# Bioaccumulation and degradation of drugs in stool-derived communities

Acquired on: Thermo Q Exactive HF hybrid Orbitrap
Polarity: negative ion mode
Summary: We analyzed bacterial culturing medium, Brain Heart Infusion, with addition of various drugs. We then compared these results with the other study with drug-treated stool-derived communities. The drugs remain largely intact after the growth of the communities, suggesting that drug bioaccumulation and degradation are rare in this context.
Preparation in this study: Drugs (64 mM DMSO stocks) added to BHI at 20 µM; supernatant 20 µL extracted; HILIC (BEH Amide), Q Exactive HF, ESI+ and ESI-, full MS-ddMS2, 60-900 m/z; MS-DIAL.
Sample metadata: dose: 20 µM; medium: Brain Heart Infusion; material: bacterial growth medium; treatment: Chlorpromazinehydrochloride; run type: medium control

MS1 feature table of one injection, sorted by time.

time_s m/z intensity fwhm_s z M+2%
33 271.130 9.7e5 6 1 30
33 173.081 6.3e5 3 - -
33 309.146 4.1e5 3 - -
33 355.128 3.3e5 4 - -
33 188.897 3.3e5 3 - -
33 71.013 3.1e5 5 - -
33 143.071 3.0e5 4 - -
33 164.986 2.6e5 5 - -
33 143.034 2.5e5 5 - -
33 299.198 2.3e5 3 - -
33 190.894 2.2e5 3 - -
33 139.006 2.0e5 3 - -
33 396.250 2.0e5 3 - -
33 242.103 2.0e5 6 - -
33 274.109 1.7e5 3 - -
33 114.092 1.6e5 6 - -
33 399.176 1.5e5 5 - -
33 466.160 1.5e5 4 - -
33 278.140 1.5e5 7 - -
33 227.104 1.4e5 8 - -
33 369.107 1.4e5 2 - -
33 126.019 8.9e5 2 - -
33 285.182 8.5e5 3 1 -
33 242.013 7.4e5 3 - -
33 330.135 6.7e5 2 - -
33 131.042 3.6e5 4 - -
33 309.125 2.5e5 3 - -
33 292.119 2.3e5 6 - -
33 252.948 2.3e5 5 - -
33 315.099 1.9e5 8 - -
33 208.061 1.9e5 5 - -
33 271.109 1.6e5 8 - -
33 327.006 1.5e5 5 - -
33 182.028 1.5e5 4 - -
33 239.104 1.4e5 10 - -
33 290.104 1.3e5 6 - -
33 182.082 1.3e5 7 - -
34 95.024 8.2e5 4 - -
34 250.109 7.0e5 4 - -
34 385.160 2.0e5 5 - -
34 244.975 1.8e5 2 - -
34 407.072 1.6e5 3 - -
34 437.291 1.6e5 3 - -
34 213.038 1.5e5 2 - -
34 172.991 1.4e5 5 - -
34 94.029 1.3e5 6 - -
34 271.167 1.1e6 6 1 -
34 167.034 8.5e5 4 - -
34 153.030 7.3e5 2 - -
34 275.140 5.1e5 4 - -
34 205.073 4.6e5 4 - -
34 321.147 2.7e5 7 - -
34 299.919 2.7e5 6 - -
34 329.172 1.8e5 6 - -
34 322.177 1.7e5 6 - -
34 286.141 1.6e5 7 - -
34 109.040 1.4e5 6 - -
34 307.143 1.4e5 3 - -
35 197.045 7.6e5 7 - -
35 216.980 5.9e5 5 - -
35 185.042 3.7e5 4 - -
35 257.984 2.5e5 4 - -
35 131.046 1.6e5 6 - -
35 249.008 1.6e5 3 - -
35 258.098 1.5e5 4 - -
35 275.039 1.3e5 3 - -
35 182.009 6.9e5 5 - -
35 159.066 5.2e5 4 - -
35 174.059 4.1e5 7 - -
35 317.172 3.4e5 5 - -
35 273.088 3.2e5 6 - -
35 199.978 2.9e5 3 - -
35 207.051 2.7e5 5 - -
35 341.111 1.8e5 4 - -
35 206.951 1.7e5 3 - -
35 305.151 1.7e5 6 - -
35 71.049 1.5e5 4 - -
35 228.070 1.4e5 20 - -
35 249.153 1.4e5 5 - -
35 227.092 1.3e5 3 - -
35 209.082 1.3e5 9 - -
36 260.970 1.1e6 3 - -
36 255.129 4.3e5 5 - -
36 279.108 3.6e5 3 - -
36 274.093 2.6e5 5 - -
36 339.156 2.2e5 7 - -
36 123.019 2.1e5 4 - -
36 250.941 2.0e5 3 - -
36 179.046 1.4e5 5 - -
36 220.045 1.3e5 5 - -
36 198.077 4.2e5 7 - -
36 333.028 2.7e5 3 - -
36 244.029 2.7e5 3 - -
36 199.072 2.5e5 3 - -
36 345.081 2.2e5 2 - -
36 421.162 2.1e5 2 - -
36 245.007 1.9e5 3 - -
36 278.104 1.8e5 6 - -
36 326.209 1.8e5 5 - -
36 289.974 1.6e5 3 - -
36 297.083 1.5e5 2 - -
36 535.256 1.3e5 4 - -
36 142.032 1.3e6 5 - -
36 305.115 1.3e6 6 1 -
36 186.023 1.3e6 5 1 -
36 78.985 1.1e6 4 - -
36 257.114 9.8e5 4 - -
36 229.033 8.9e5 3 - -
36 323.099 7.8e5 2 - -
36 220.098 7.4e5 6 1 -
36 180.981 5.8e5 9 - -
36 295.086 4.6e5 3 - -
36 283.166 3.2e5 8 - -
36 128.071 3.1e5 6 - -
36 451.293 3.1e5 6 - -
36 204.070 2.9e5 3 - -
36 108.045 2.9e5 5 - -
36 301.974 2.6e5 3 - -
36 119.059 2.6e5 4 - -
36 216.124 2.1e5 10 - -
36 184.043 2.1e5 5 - -
36 168.066 2.0e5 13 - -
36 264.019 2.0e5 9 - -
36 143.051 2.0e5 4 - -
36 377.018 2.0e5 2 - -
36 241.029 2.0e5 5 - -
36 334.151 1.9e5 3 - -
36 295.130 1.9e5 5 - -
36 224.056 1.7e5 5 - -
36 128.959 1.7e5 8 - -
36 290.161 1.7e5 2 - -
36 140.071 1.6e5 8 - -
36 377.172 1.5e5 5 - -
36 175.097 1.5e5 4 - -
37 257.151 1.2e6 7 1 -
37 228.033 5.8e5 7 - -
37 303.156 4.0e5 7 - -
37 206.997 3.1e5 4 - -
37 262.109 3.0e5 8 - -
37 171.027 2.9e5 3 - -
37 63.962 2.8e5 4 - -
37 180.030 2.7e5 3 - -
37 245.095 2.6e5 7 - -
37 212.038 2.6e5 5 - -
37 111.957 2.1e5 6 - -
37 197.022 2.0e5 3 - -
37 139.039 1.8e5 8 - -
37 371.144 1.7e5 7 - -
37 187.108 1.5e5 12 - -
37 95.934 1.4e5 6 - -
37 369.036 1.3e5 10 - -
37 345.203 1.3e5 3 - -
37 185.962 2.7e5 3 - -
37 240.086 2.5e5 5 - -
37 318.028 2.0e5 4 - -
38 202.965 5.6e5 3 - -
38 139.051 8.4e5 4 - -
38 125.024 4.7e5 5 - -
38 185.865 1.7e5 7 - -
38 208.856 1.4e5 7 - -
39 189.858 1.4e6 8 - -
39 144.045 7.3e5 5 - -
39 235.093 3.4e5 3 - -
39 257.075 2.3e5 3 - -
39 445.194 2.1e5 3 - -
39 286.091 2.0e5 5 - -
39 167.931 1.6e5 6 - -
39 119.946 1.3e5 4 - -
39 334.162 5.3e5 4 1 -
39 263.850 3.9e5 5 - -
39 352.009 3.0e5 3 - -
39 178.965 3.0e5 3 - -
39 349.137 2.7e5 4 - -
39 334.126 2.1e5 4 - -
39 366.134 2.1e5 3 - -
39 129.975 1.7e5 5 - -
39 394.141 1.7e5 8 - -
39 290.869 6.9e5 4 - -
39 411.131 3.8e5 7 - -
39 191.855 2.6e5 8 - -
39 404.105 2.2e5 7 - -
40 366.152 4.2e5 7 - -
40 112.971 1.5e5 8 - -
40 265.847 1.5e5 4 - -
40 131.034 1.2e6 3 - -
40 145.050 8.6e5 3 - -
40 207.918 5.7e5 6 - -
40 122.893 3.3e5 6 - -
40 163.928 1.9e5 5 - -
40 110.979 1.6e5 6 - -
41 168.886 9.9e5 6 - -
41 212.884 6.5e5 6 - -
41 195.935 5.4e5 5 - -
41 306.131 4.5e5 7 - -
41 186.897 3.4e5 6 - -
41 170.884 3.2e5 6 - -
41 257.819 2.4e5 5 - -
41 255.822 2.4e5 6 - -
41 141.867 2.3e5 7 - -
41 141.055 2.1e5 4 - -
41 322.104 1.6e5 3 - -
41 248.922 9.0e5 7 - -
41 224.909 5.8e5 6 - -
41 102.985 5.3e5 4 - -
41 245.895 3.5e5 5 - -
41 103.919 2.8e5 3 - -
41 213.916 2.7e5 5 - -
41 121.076 2.4e5 3 - -
41 292.896 2.3e5 5 - -
41 253.047 1.6e5 4 - -
41 308.967 1.6e5 4 - -
41 364.173 1.6e5 5 - -
41 244.119 1.5e5 14 - -
41 222.830 1.3e5 4 - -
41 197.093 1.3e5 10 - -
42 230.103 1.4e6 6 1 -
42 124.040 1.2e6 6 1 -
42 239.904 1.1e6 5 - -
42 114.055 9.6e5 10 - -
42 149.027 9.1e5 7 - -
42 264.088 4.8e5 6 1 -
42 320.110 4.1e5 6 - -
42 240.902 2.9e5 5 - -
42 195.953 2.8e5 6 - -
42 149.912 1.6e5 5 - -
42 60.474 1.6e5 5 - -
42 368.147 1.5e5 6 - -
42 60.475 1.4e5 4 - -
42 239.067 1.0e6 3 - -
42 337.993 4.5e5 4 - -
42 272.093 3.0e5 11 - -
42 388.136 2.9e5 6 - -
42 162.939 2.8e5 6 - -
42 256.065 2.0e5 5 - -
42 293.097 2.0e5 6 - -
42 364.137 1.5e5 5 - -
42 232.028 3.7e5 7 - -
42 153.019 3.4e5 4 - -
42 103.919 2.6e5 2 - -
42 351.918 2.2e5 5 - -
42 184.007 1.9e5 9 - -
42 111.008 1.4e5 6 - -
43 349.116 2.9e5 5 - -
43 352.119 1.8e5 6 - -
43 316.102 1.7e5 6 - -
43 385.993 1.5e5 4 - -
43 265.104 8.7e5 5 1 -
43 128.017 8.1e5 4 - -
43 190.050 6.8e5 4 - -
43 168.041 5.6e5 3 - -
43 269.078 3.3e5 5 - -
43 221.078 3.3e5 4 - -
43 126.055 2.4e5 5 - -
43 102.055 2.1e5 2 - -
43 63.992 1.7e5 5 - -
43 243.060 1.6e5 5 - -
43 174.001 1.6e5 2 - -
43 272.076 1.4e5 6 - -
44 187.042 1.2e6 2 - -
44 157.011 5.0e5 3 - -
44 186.045 3.9e5 2 - -
44 405.199 3.4e5 5 - -
44 171.946 2.8e5 3 - -
44 255.062 2.4e5 5 - -
44 179.001 2.4e5 6 - -
44 343.126 2.1e5 3 - -
44 290.009 2.0e5 5 - -
44 362.157 1.9e5 5 - -
44 349.902 1.9e5 2 - -
44 299.089 1.6e5 5 - -
44 232.975 1.6e5 2 - -
44 111.008 1.5e5 5 - -
44 360.142 1.5e5 6 - -
44 205.029 1.4e5 8 - -
44 317.172 1.4e5 3 - -
44 188.949 1.2e6 3 - -
44 375.189 7.3e5 7 - -
44 292.115 5.3e5 2 - -
44 320.074 4.3e5 4 - -
44 144.959 2.6e5 3 - -
44 417.200 2.1e5 3 - -
44 362.993 1.9e5 2 - -
44 306.094 1.8e5 3 - -
44 590.247 1.7e5 4 - -
44 352.136 1.5e5 5 - -
44 234.081 1.4e5 4 - -
44 229.952 1.3e5 2 - -
44 350.120 1.3e5 3 - -
44 322.883 1.3e5 3 - -
44 193.090 1.1e6 6 1 -
44 218.013 1.1e6 3 - -
44 175.061 9.1e5 6 - -
44 216.056 8.0e5 3 - -
44 175.097 4.8e5 3 - -
44 209.066 4.2e5 3 - -
44 286.120 3.8e5 5 - -
44 268.060 3.3e5 4 - -
44 209.004 3.2e5 18 - -
44 112.040 2.5e5 3 - -
44 280.130 2.5e5 4 - -
44 191.013 2.3e5 9 - -
44 227.140 2.0e5 11 - -
44 99.008 1.9e5 5 - -
44 278.124 1.9e5 3 - -
44 297.146 1.6e5 7 - -
44 385.189 1.5e5 5 - -
44 333.018 1.5e5 7 - -
44 199.109 1.5e5 6 - -
44 254.013 1.5e5 3 - -
44 289.122 1.4e5 7 - -
45 119.034 1.4e6 4 - -
45 71.013 5.4e5 4 - -
45 125.035 5.4e5 5 - -
45 527.252 5.4e5 4 1 -
45 184.097 4.1e5 4 - -
45 332.125 3.5e5 5 - -
45 368.219 1.8e5 7 - -
45 91.054 1.7e5 6 - -
45 223.082 1.6e5 3 - -
45 335.974 1.4e5 2 - -
45 390.172 1.3e5 2 - -
45 246.067 8.1e5 3 1 36
45 152.035 3.2e5 6 - -
45 155.011 3.1e5 4 - -
45 249.098 2.5e5 3 - -
45 289.141 2.2e5 4 - -
45 305.216 1.5e5 6 - -
45 274.986 1.4e5 2 - -
45 267.070 1.3e5 2 - -
45 233.028 1.3e5 3 - -
46 94.994 1.1e6 6 - -
46 250.072 8.0e5 4 - -
46 290.034 3.9e5 4 - -
46 303.125 3.7e5 3 - -
46 203.111 3.5e5 5 - -
46 147.026 3.1e5 4 - -
46 170.045 2.5e5 5 - -
46 386.198 2.3e5 5 - -
46 342.172 2.3e5 3 - -
46 291.200 1.9e5 6 - -
46 157.008 1.6e5 3 - -
46 341.005 1.4e5 7 - -
46 317.078 1.3e5 4 - -
46 335.127 1.3e5 2 - -
46 245.093 5.8e5 4 1 -
46 190.017 2.8e5 5 - -
46 113.008 2.8e5 9 - -
46 159.007 2.5e5 12 - -
46 277.184 2.4e5 5 - -
46 145.031 2.3e5 5 - -
46 160.841 2.2e5 10 - -
46 371.182 1.7e5 3 - -
46 213.022 1.4e5 8 - -
46 470.210 1.3e5 2 - -
47 250.109 8.4e5 4 1 -
47 411.103 4.8e5 3 - -
47 303.084 3.1e5 6 - -
47 216.930 3.1e5 3 - -
47 230.960 1.8e5 2 - -
47 434.197 1.6e5 3 - -
47 87.044 9.5e5 2 - -
47 358.167 3.9e5 3 - -
47 348.170 2.1e5 2 - -
47 173.056 2.1e5 3 - -
47 299.016 1.9e5 10 - -
47 209.093 1.3e5 10 - -
47 260.093 1.3e5 5 - -
47 253.002 1.4e6 3 1 -
47 201.088 6.6e5 5 - -
47 138.055 3.8e5 14 - -
47 208.061 3.7e5 6 - -
47 496.283 3.4e5 4 - -
47 317.125 3.2e5 4 - -
47 154.050 2.4e5 7 - -
47 183.780 2.2e5 3 - -
47 182.387 2.2e5 3 - -
47 132.867 1.7e5 12 - -
47 311.125 1.5e5 6 - -
47 175.002 1.5e5 16 - -
47 315.156 1.5e5 10 - -
48 329.013 6.7e5 5 1 -
48 255.135 6.2e5 5 - -
48 184.079 4.3e5 3 - -
48 297.075 3.8e5 3 - -
48 324.010 3.2e5 6 - -
48 195.077 3.2e5 3 - -
48 237.041 3.2e5 4 - -
48 441.168 2.8e5 3 - -
48 467.097 2.6e5 3 - -
48 233.012 2.5e5 5 - -
48 240.088 2.5e5 5 - -
48 229.083 2.3e5 5 - -
48 214.072 2.3e5 8 - -
48 302.144 2.1e5 4 - -
48 213.124 1.6e5 4 - -
48 309.101 1.1e6 4 1 -
48 376.157 1.1e6 3 1 -
48 232.119 6.8e5 3 - -
48 251.070 6.5e5 6 - -
48 153.041 6.4e5 4 - -
